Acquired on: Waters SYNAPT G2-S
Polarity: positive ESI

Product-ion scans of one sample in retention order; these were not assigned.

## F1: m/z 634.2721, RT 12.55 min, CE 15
112.0682 8
139.0887 4
175.0653 4
205.1248 4
232.1160 8
262.1642 4
289.1715 10
289.2013 5
335.1706 8
399.9940 3
453.1387 4
487.1590 4
497.1401 5
546.6498 3
557.1948 6
558.1712 3
558.1806 5
560.1820 5
571.8540 8
575.2045 100
576.1810 5
576.2031 36
576.2192 6
576.2385 5
576.4510 6
577.1924 7
577.2043 8
634.2697 61

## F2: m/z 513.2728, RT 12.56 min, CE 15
112.0669 9
190.0905 5
193.1195 7
203.8274 8
205.1047 5
231.1329 9
232.1171 10
248.1058 5
261.1390 11
261.1770 7
275.0439 7
289.1717 7
289.1846 12
369.4440 10
386.1377 6
427.1949 8
453.1706 12
454.1743 11
454.2014 65
455.1889 100
455.2142 10
456.1758 7
456.1965 10
456.2113 14
457.1836 9
458.1887 5
500.4470 7
513.2739 30

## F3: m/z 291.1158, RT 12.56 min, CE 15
68.9615 9
68.9960 7
84.0758 16
89.1116 10
115.0687 9
125.0343 13
125.0540 7
125.0982 100
125.1390 15
126.1007 15
161.0962 13
162.9262 10
171.0999 32
172.1049 7
173.0204 10
173.1422 9
189.0439 17
215.1250 13
215.2207 11
219.1438 8
224.0791 9
244.0173 10
249.0050 8
249.0707 21
252.8549 9
264.0356 8
286.1257 8
291.1132 56

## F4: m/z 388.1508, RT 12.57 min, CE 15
91.0493 14
97.0936 23
105.0607 11
118.8464 11
137.0848 17
147.0704 11
165.0781 13
188.0353 9
200.0407 17
220.1122 22
221.1510 8
222.1272 22
222.1353 100
223.1376 10
224.0823 16
245.1165 11
249.1385 17
252.1185 10
275.8868 10
323.1778 9
331.6791 11
332.1232 11
332.1418 9
332.1776 9
337.8077 10
359.3140 10
362.6575 9
388.1467 34

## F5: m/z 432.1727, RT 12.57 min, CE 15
121.0926 12
123.0713 20
172.0865 11
189.0493 11
191.0933 16
208.1182 34
220.0734 18
226.1279 28
236.1109 35
252.1120 13
260.0247 11
284.1341 11
294.1459 18
322.1606 17
340.1047 14
351.2625 14
367.1400 14
372.1313 11
373.1513 55
373.6668 12
374.1245 15
374.1362 59
374.1548 24
375.1397 11
376.1465 17
406.3528 16
414.1562 12
432.1711 100

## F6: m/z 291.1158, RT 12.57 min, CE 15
83.0811 7
91.0478 3
91.8725 5
108.9881 8
109.0574 3
110.0536 3
110.0749 10
118.0576 8
124.0479 2
125.0971 100
126.0959 3
130.0670 7
138.0815 3
147.0018 4
162.0798 7
171.1001 22
176.1291 6
187.0237 7
187.0290 4
189.0434 5
196.0840 5
232.1205 3
234.9867 5
248.1396 4
248.9915 2
249.0704 3
287.1491 2
291.1165 25

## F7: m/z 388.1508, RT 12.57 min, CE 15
78.9805 11
80.0410 15
97.0937 11
103.9629 18
121.0947 15
125.0947 10
134.9821 11
136.1046 15
147.0699 11
149.0119 11
164.0931 16
165.0801 54
183.0930 11
193.9696 16
194.1381 36
204.1219 16
215.0571 20
222.1327 82
223.1382 18
249.1443 36
267.1491 17
268.1327 22
269.1382 16
291.1171 10
303.1913 13
325.0935 12
333.1188 13
388.1526 100

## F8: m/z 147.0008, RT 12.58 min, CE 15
68.0638 64
79.9729 13
85.0441 47
86.1216 20
89.9061 42
89.9221 53
103.9266 27
119.0427 31
124.9648 100
125.1165 34
133.1397 35
140.9839 26

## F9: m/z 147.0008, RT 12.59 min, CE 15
65.2051 100
75.2748 75
84.7240 45
88.3964 91
117.5187 32
127.0453 82
132.0921 43
136.1917 34

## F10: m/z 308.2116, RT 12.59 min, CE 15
109.0922 52
122.0285 18
122.9113 57
125.0617 67
125.0736 19
134.9844 20
137.0589 23
137.1303 29
152.8238 33
162.8299 41
163.8522 22
168.0223 26
178.0772 19
178.1088 19
182.1051 35
186.0712 33
193.1239 21
207.1172 24
221.1472 100
230.9981 25
233.7509 21
249.1402 40
249.1463 53
254.0670 34
267.1538 35
278.2570 25
280.1693 20
308.2096 38

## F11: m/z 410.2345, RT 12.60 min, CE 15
57.9670 16
78.9791 14
124.0870 15
135.1083 21
136.0660 16
152.0952 15
178.1088 20
179.1103 17
197.1205 13
206.1037 38
263.1282 18
276.1445 18
281.1605 15
282.1703 14
291.9391 14
309.1581 65
323.1632 17
323.1754 52
350.1393 25
350.1833 44
351.1595 22
351.1669 98
351.2038 25
353.1819 15
369.1105 17
385.1727 15
406.8329 26
410.2325 100

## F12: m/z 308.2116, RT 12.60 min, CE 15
81.0665 11
93.0631 22
121.0582 21
125.0634 25
133.0197 22
137.0632 16
153.0555 11
165.0892 18
167.0590 15
180.0922 25
182.1073 18
191.1078 20
207.0720 14
208.1223 15
221.1495 67
249.1418 100
250.1237 14
250.1471 23
251.1138 22
252.1022 15
252.1088 34
260.7224 15
277.1301 12
290.1596 11
294.1648 34
303.1495 19
304.1508 13
306.1443 13

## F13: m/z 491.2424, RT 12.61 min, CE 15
112.0681 2
145.0909 2
153.1035 3
162.1154 4
163.1020 5
173.0865 2
191.0920 4
219.0844 3
248.1507 2
266.1556 5
269.0662 2
276.1387 4
294.1489 22
295.1496 4
312.1584 2
321.1454 1
336.6760 2
350.9974 2
386.1709 5
387.1733 1
414.1646 9
415.1613 4
431.1649 2
432.1734 100
433.1779 34
434.1762 7
484.6574 2
491.2425 33

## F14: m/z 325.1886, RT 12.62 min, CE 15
91.0482 3
100.0698 3
107.0774 3
111.0724 8
137.0885 3
147.0712 4
149.0853 6
150.0473 4
153.0663 5
153.0801 5
168.0930 7
181.0609 10
181.0728 3
182.0673 4
192.1265 8
206.1018 7
210.1003 6
210.1333 6
222.1323 5
238.1264 21
239.1291 5
250.1300 3
265.1129 4
266.1197 100
267.1206 22
268.1342 9
284.0677 3
325.1895 54

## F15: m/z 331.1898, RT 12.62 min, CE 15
80.0438 23
84.0757 23
89.9295 23
112.0696 28
123.1077 27
125.0945 26
125.0999 100
126.1010 32
142.8715 27
152.0963 35
166.0727 34
166.0899 49
171.1025 32
180.9669 19
207.0167 49
209.0154 23
216.0938 21
216.1490 31
231.0626 35
233.1467 27
250.1273 23
272.1230 20
281.1689 36
285.0759 28
291.1141 20
302.1584 41
309.2009 22
313.1588 24

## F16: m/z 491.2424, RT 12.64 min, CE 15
105.0630 2
107.0758 3
122.0938 2
124.0687 3
138.0794 2
163.1003 8
163.1051 4
169.0573 3
190.1092 4
191.0890 4
191.0951 4
200.0918 2
248.1469 2
266.1564 4
276.1388 9
294.1480 24
295.1491 5
312.1566 6
386.1668 4
414.1613 8
414.1699 2
415.1655 5
416.1638 2
432.1723 100
433.1736 30
434.1650 3
434.1799 6
491.2425 32

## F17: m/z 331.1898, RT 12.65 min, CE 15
107.0806 34
112.0676 26
125.0994 75
125.1052 36
148.0953 35
153.0458 38
161.1229 31
163.0912 40
165.0930 82
172.7852 24
175.0969 27
186.9163 32
190.1197 43
204.1246 25
213.0715 63
213.1130 27
218.1764 42
221.1022 61
228.0972 39
272.1192 100
272.1321 25
273.1904 31
289.1716 31
291.1135 26
293.1231 31
320.1598 25
324.1490 47
324.1614 39

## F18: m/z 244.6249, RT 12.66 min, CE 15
54.8924 27
55.9940 23
70.9279 15
89.0390 100
90.0134 35
101.9556 29
104.9848 17
118.9908 36
120.0562 17
121.9727 26
125.8745 22
136.1024 39
139.0887 51
139.0926 15
142.1219 34
149.0512 17
160.1002 54
179.1259 44
189.0463 87
200.0965 31
202.8740 34
207.0161 20
208.1301 18
209.8833 21
224.8388 37
228.0962 16
231.0453 97
241.0615 18

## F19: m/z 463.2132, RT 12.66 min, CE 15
82.9019 4
111.0732 5
125.0982 5
134.0795 5
134.0906 5
147.0024 5
147.0714 6
181.0592 10
189.7845 4
206.1045 5
220.1141 7
221.1283 5
223.1061 6
231.0488 7
264.0088 11
266.1181 20
270.9181 5
283.1182 6
301.0867 4
337.9990 4
369.0198 5
404.1447 100
405.1469 32
405.4211 4
406.1503 8
406.1665 4
413.6725 8
463.2179 33

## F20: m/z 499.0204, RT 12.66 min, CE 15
99.0631 12
101.0670 25
217.1167 13
218.1386 10
222.1314 18
224.9044 30
250.1272 18
275.1573 19
306.1477 12
322.0982 10
365.1230 10
379.3444 20
386.2715 12
388.1446 10
388.7791 18
399.7698 10
408.2273 12
429.9024 21
440.1904 55
441.1667 14
441.1818 63
442.1718 23
443.1535 12
443.1672 13
444.1734 100
454.2034 11
469.7539 12
491.1646 13

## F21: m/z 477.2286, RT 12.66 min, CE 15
95.0789 6
109.0937 9
135.0731 5
146.0254 7
149.0851 16
156.9521 10
162.8762 5
170.0679 5
177.0801 7
190.1096 5
194.1025 6
195.0877 5
241.0173 6
242.8770 6
280.1321 21
281.1361 12
296.1830 5
374.1347 6
400.1385 6
400.1488 12
418.1596 100
419.1623 22
420.1338 7
420.1631 10
420.1737 9
422.1077 5
477.2225 20
477.2328 23

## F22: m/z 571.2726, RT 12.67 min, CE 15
86.0538 8
148.1015 9
156.9501 12
162.9769 7
176.0939 7
193.1186 14
196.0345 7
197.1609 8
208.1143 10
216.1613 11
219.1298 9
233.1489 7
248.1328 11
261.1415 19
316.1496 11
393.1492 7
395.1853 7
413.1200 7
413.1454 10
454.4784 9
470.1982 27
471.1920 11
512.2028 89
513.1849 7
513.2089 19
514.2120 12
516.1906 10
571.2745 100

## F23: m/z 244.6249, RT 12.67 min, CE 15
91.6212 38
168.7539 100
178.1081 51
178.2955 57
186.1038 57
190.9865 68

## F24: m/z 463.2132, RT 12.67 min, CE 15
110.0537 4
111.0730 11
112.0753 6
124.8328 4
137.0899 15
153.0826 8
159.0686 6
180.0870 6
181.0750 5
183.0895 4
192.0885 8
197.0478 4
199.0304 5
217.0969 6
231.0545 6
266.1204 27
308.9456 9
372.7363 5
403.1343 7
403.3588 4
404.1436 100
405.1478 37
406.1559 5
406.1653 4
407.1574 5
422.3218 6
447.1133 7
463.2113 56

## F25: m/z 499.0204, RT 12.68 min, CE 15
99.0628 19
112.0700 13
137.0490 14
154.0433 10
157.0871 13
166.0752 11
167.0838 9
176.1315 10
188.0233 11
278.1645 10
305.1646 14
310.7827 12
330.8966 11
364.0952 12
370.3940 14
383.1374 13
388.1502 30
426.1703 9
428.1188 11
440.1906 100
440.4075 9
441.1723 37
441.1890 18
441.2008 13
442.1763 19
442.1878 11
444.1695 41
481.1893 13

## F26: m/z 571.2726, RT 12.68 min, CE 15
146.9892 5
176.1021 5
193.1227 7
195.9690 4
196.1403 5
246.1434 4
280.8936 4
297.0984 5
304.1323 5
325.9138 4
329.2007 4
332.1668 6
335.1704 5
350.1745 8
395.1394 4
425.1834 10
452.1895 4
470.1975 73
471.2011 9
472.1906 11
512.1624 4
512.2050 61
512.2158 19
513.2078 30
514.1323 4
514.2118 5
515.2006 18
571.2746 100

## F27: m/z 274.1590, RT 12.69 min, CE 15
62.0455 23
70.9480 46
93.0651 45
110.9106 24
112.0639 52
116.9918 21
120.0743 43
126.0833 59
129.0585 49
136.1800 51
143.8527 29
155.1277 35
182.7766 33
206.0924 29
206.1082 36
208.0888 51
209.0486 48
224.1101 100
225.0487 24
227.0334 28
230.2779 34
237.1139 56
252.1084 96
253.1065 28
258.2154 34
262.2404 50
271.1778 35
271.7249 53

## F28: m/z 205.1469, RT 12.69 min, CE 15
77.0322 9
92.0596 44
96.0853 13
107.0413 17
107.0797 28
107.9646 10
115.0453 13
117.1317 18
119.0769 100
121.0563 30
126.0830 16
127.1118 24
133.0909 9
136.0313 20
138.1069 15
143.1110 65
150.1210 38
164.0558 12
164.0609 28
168.0662 20
168.1587 9
171.1458 34
178.0767 18
180.1275 21
189.0462 16
191.8460 10
194.0705 16
199.1052 12

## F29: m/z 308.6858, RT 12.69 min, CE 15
78.9803 22
83.0442 13
93.0638 14
96.0812 14
112.0671 26
118.0596 19
124.0665 23
125.0606 17
125.0770 13
128.0506 20
136.0645 13
137.0604 21
148.0673 17
152.9926 31
167.1185 13
194.1053 16
221.1482 19
222.1591 13
249.1365 56
249.1435 100
250.1307 20
250.1475 13
251.1134 17
252.1029 22
252.1257 13
290.9274 27
296.1656 14
298.0934 20

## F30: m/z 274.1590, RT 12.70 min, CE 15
78.0383 32
78.9808 40
79.0491 40
83.0466 21
91.0498 29
94.0672 40
121.0560 100
122.8547 23
123.0610 31
135.0692 26
138.0812 21
150.0842 38
153.0841 73
155.0813 28
160.0997 25
160.1351 30
166.0770 47
171.0591 32
172.0284 22
173.0122 24
180.0890 35
205.0828 25
206.0991 42
221.1173 21
238.1250 39
244.0773 28
252.1028 83
267.9088 23

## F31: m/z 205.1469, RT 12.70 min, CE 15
81.0383 33
91.0479 27
93.0659 30
95.0683 40
97.8954 47
107.0412 48
108.0413 34
112.0689 38
117.0451 40
117.1297 100
118.0569 17
118.0656 24
120.0735 30
121.0590 54
126.0816 22
138.0358 24
143.1061 57
144.0678 41
150.0816 19
162.0997 22
167.0800 38
178.0635 31
178.0762 17
179.0835 64
180.0867 25
190.0514 90

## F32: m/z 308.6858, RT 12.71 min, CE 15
79.0497 40
81.0672 21
91.0479 25
118.0228 17
121.0911 17
125.0581 18
125.0625 25
125.0699 19
126.0806 23
131.0783 59
134.9863 23
148.1015 43
166.0374 19
178.0736 28
181.1198 32
182.1019 41
193.1220 49
222.0595 22
231.0853 40
236.1526 20
249.1224 29
249.1423 100
251.1180 42
251.1514 17
252.1153 21
267.1472 43
275.1546 28
279.1573 27

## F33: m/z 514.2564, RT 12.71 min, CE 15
95.0798 8
105.0601 4
123.0380 5
150.0446 5
176.1329 5
193.1171 5
236.1448 6
237.0943 5
246.1406 5
261.1429 7
289.1664 5
298.9141 4
316.1800 7
319.1840 5
335.1681 5
410.1849 5
413.1392 5
427.1929 11
428.1967 10
454.2061 43
455.1895 85
455.2085 20
456.1899 60
456.2081 11
457.1845 18
457.1950 6
458.1935 5
514.2565 100

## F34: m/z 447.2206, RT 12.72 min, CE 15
69.0661 2
95.0792 3
97.0957 5
112.0671 2
121.0940 2
123.0373 2
137.0612 4
137.0869 3
164.0971 3
165.0794 15
165.1012 2
193.1194 2
194.1041 2
221.1497 3
222.1330 44
223.1359 8
238.1015 2
249.1429 6
250.1429 2
268.1350 2
387.1657 24
388.1503 100
388.1725 7
389.1534 35
389.1767 2
390.1494 7
390.1583 5
447.2199 22

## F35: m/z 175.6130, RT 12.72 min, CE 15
79.0176 100
96.0831 44
136.0157 21
152.0562 26

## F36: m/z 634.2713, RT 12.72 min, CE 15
138.9424 13
189.1065 3
204.1211 4
205.1231 3
216.1451 3
232.1181 5
289.1695 3
317.1612 8
318.1644 4
322.2557 3
335.1745 8
462.3112 4
488.1657 3
507.1701 3
539.5526 3
557.1957 13
558.1770 3
567.1472 3
575.2015 100
575.2370 3
576.1834 6
576.2035 31
576.2190 6
576.2361 4
577.2007 15
578.2052 5
598.2148 3
634.2701 30

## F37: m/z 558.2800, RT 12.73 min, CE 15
85.9810 5
171.1376 5
180.0899 5
224.1152 3
248.1448 3
258.1292 5
266.1526 8
276.1508 4
318.1107 6
354.1112 3
358.1393 5
361.1845 13
439.4252 3
451.2551 8
481.1917 4
481.2103 3
498.2029 3
498.2286 10
499.2016 39
499.2127 100
499.8063 5
500.1928 11
500.2103 36
501.2097 8
507.1965 4
544.2373 3
545.1644 4
558.2794 60

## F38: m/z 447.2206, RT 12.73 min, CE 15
70.0615 1
84.0384 1
97.0958 3
112.0681 4
117.1320 2
121.0930 2
136.1008 2
137.0619 3
137.0867 4
138.0816 2
164.0948 6
165.0801 13
166.0826 2
177.0981 2
194.1042 3
222.1324 48
223.1362 10
249.1428 6
250.1268 2
267.1545 2
268.1334 3
387.1660 26
388.1499 100
388.1713 9
389.1524 25
390.1268 2
390.1536 7
447.2196 17

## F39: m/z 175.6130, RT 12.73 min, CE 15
135.1089 46
161.6423 100
166.0735 51

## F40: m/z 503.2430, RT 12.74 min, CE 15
123.0373 11
123.9105 10
147.1047 16
165.0762 10
176.1280 11
178.0721 12
189.0435 12
205.0859 11
208.1336 11
222.1336 11
250.0858 12
285.9268 11
337.4083 11
347.2422 12
367.6780 12
388.1407 16
388.1553 34
398.1774 17
426.1614 14
443.1832 10
444.1693 100
444.1798 59
444.1890 21
445.1747 86
445.1939 21
446.1699 12
503.2359 30
503.2481 36

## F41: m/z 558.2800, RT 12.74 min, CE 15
126.0825 11
152.0956 11
161.0720 9
167.0799 5
192.0914 10
202.1413 6
243.1197 7
303.1515 6
318.1097 6
325.3498 5
334.1761 6
344.1586 7
368.0255 20
425.1392 9
432.2487 5
492.5310 5
498.2320 7
499.2066 100
499.2159 61
500.1926 9
500.2037 19
500.2182 29
501.2179 27
502.1999 8
503.2050 6
513.2754 5
558.2772 37
558.2869 22

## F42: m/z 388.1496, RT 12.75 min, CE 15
67.0500 13
77.9962 12
151.0659 11
165.0813 12
171.1682 14
188.0353 12
202.0508 13
202.2587 17
204.9544 20
207.0822 14
208.0009 18
218.1158 30
222.1334 82
243.8105 15
248.1046 11
263.0841 25
281.7561 12
305.9987 15
311.1740 15
337.7014 46
341.3831 21
353.6550 18
360.4276 26
364.0616 12
372.3868 12
373.1793 12
380.3787 13
388.1516 100

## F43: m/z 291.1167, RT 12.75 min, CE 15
81.0641 4
92.0651 9
93.0662 10
96.9902 12
108.0759 13
110.0765 6
125.0985 100
126.1012 4
131.0075 11
151.1129 6
162.1182 3
165.0632 6
170.1026 9
170.8343 5
171.1002 4
172.1023 8
178.0838 11
187.0323 5
187.0847 10
189.0408 12
189.0504 7
190.1102 7
193.9549 4
216.0527 14
235.7399 3
236.7544 4
238.0729 10
276.7191 3

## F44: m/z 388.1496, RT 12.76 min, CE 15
55.0509 17
77.0341 19
79.9793 10
93.0651 15
109.0930 39
124.0655 17
138.0905 16
145.0766 10
147.0695 14
148.1029 21
164.0397 13
164.0959 12
165.0803 21
199.0897 30
203.0715 11
207.0534 16
219.0142 13
221.0093 26
222.1330 64
243.1460 14
249.1394 17
283.1293 13
303.1542 14
328.1709 11
344.1252 11
344.3865 15
353.1989 13
388.1462 100

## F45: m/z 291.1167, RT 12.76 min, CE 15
84.0767 20
85.0794 9
88.9080 5
91.0495 18
109.0567 8
119.0793 9
123.0179 8
125.0991 100
126.1027 41
130.0934 8
132.9872 5
135.1089 7
146.9993 9
148.0669 13
171.1018 44
174.0248 16
181.0592 5
187.0238 15
189.0433 6
190.0524 5
200.1334 6
216.0508 9
224.0792 6
232.0819 5
245.0480 10
254.1180 8
266.1231 7
291.1172 47

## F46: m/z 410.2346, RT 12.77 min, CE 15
91.0050 10
108.0758 26
116.0132 8
124.0922 19
126.0826 11
136.0932 8
163.1012 10
165.1366 11
194.0987 9
207.0579 11
209.9107 12
224.1102 93
225.1176 8
260.0451 12
263.1548 10
293.1281 9
299.1255 12
309.1580 40
323.1662 9
323.1834 7
324.1789 16
350.1815 26
351.1680 100
352.1719 10
354.1632 11
371.7455 8
378.4450 14
410.2315 82

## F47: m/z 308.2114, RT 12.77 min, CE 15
78.9811 16
91.0490 9
110.0538 8
112.0690 11
117.1317 10
125.0635 28
129.0641 14
137.0628 24
139.0623 6
146.9997 7
147.1083 12
152.9948 6
166.0729 10
178.1123 7
183.0960 9
191.0646 17
194.1043 8
198.0993 9
216.1711 17
219.1049 7
221.1504 21
222.1592 17
249.1415 100
250.1307 7
268.1636 7
279.1529 26
304.1566 6
308.2108 28

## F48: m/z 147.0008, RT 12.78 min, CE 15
67.5905 47
100.7004 100
119.0659 63

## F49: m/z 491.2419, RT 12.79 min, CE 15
112.0676 2
121.0923 1
147.0715 1
153.1041 3
163.1027 5
168.0548 1
186.0801 2
190.1089 2
191.0946 6
219.0855 2
222.1325 1
248.1421 1
266.1564 3
276.1410 4
277.1389 2
294.1479 23
295.1511 3
386.1685 2
401.4930 1
414.1622 8
415.1671 4
432.1721 100
433.1763 27
434.1737 10
435.1773 2
475.1797 1
476.2882 1
491.2412 30

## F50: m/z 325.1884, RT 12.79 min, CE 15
78.9797 4
107.0774 4
111.0740 7
125.0870 4
126.0468 3
133.0848 4
135.0703 3
150.0851 4
153.0797 4
154.0775 4
163.0662 4
168.0891 10
181.0580 6
182.0627 5
196.1162 4
196.9935 5
210.1392 8
220.1163 10
222.0706 6
222.1326 6
238.1257 7
238.1321 7
239.1278 5
266.1199 100
267.1228 21
268.1337 13
269.1336 7
325.1866 40

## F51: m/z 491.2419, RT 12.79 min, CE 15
105.0619 2
121.0922 2
136.1134 2
138.0812 2
145.0920 2
153.1048 2
163.0997 4
191.0935 4
209.1030 1
219.0874 3
236.1104 2
248.1453 2
266.1538 1
276.1350 3
276.1422 4
294.1488 19
295.1501 4
312.1600 4
386.1676 3
386.1758 2
387.1775 1
414.1631 7
415.1689 3
431.1618 3
432.1730 100
433.1739 24
434.1747 9
491.2412 29
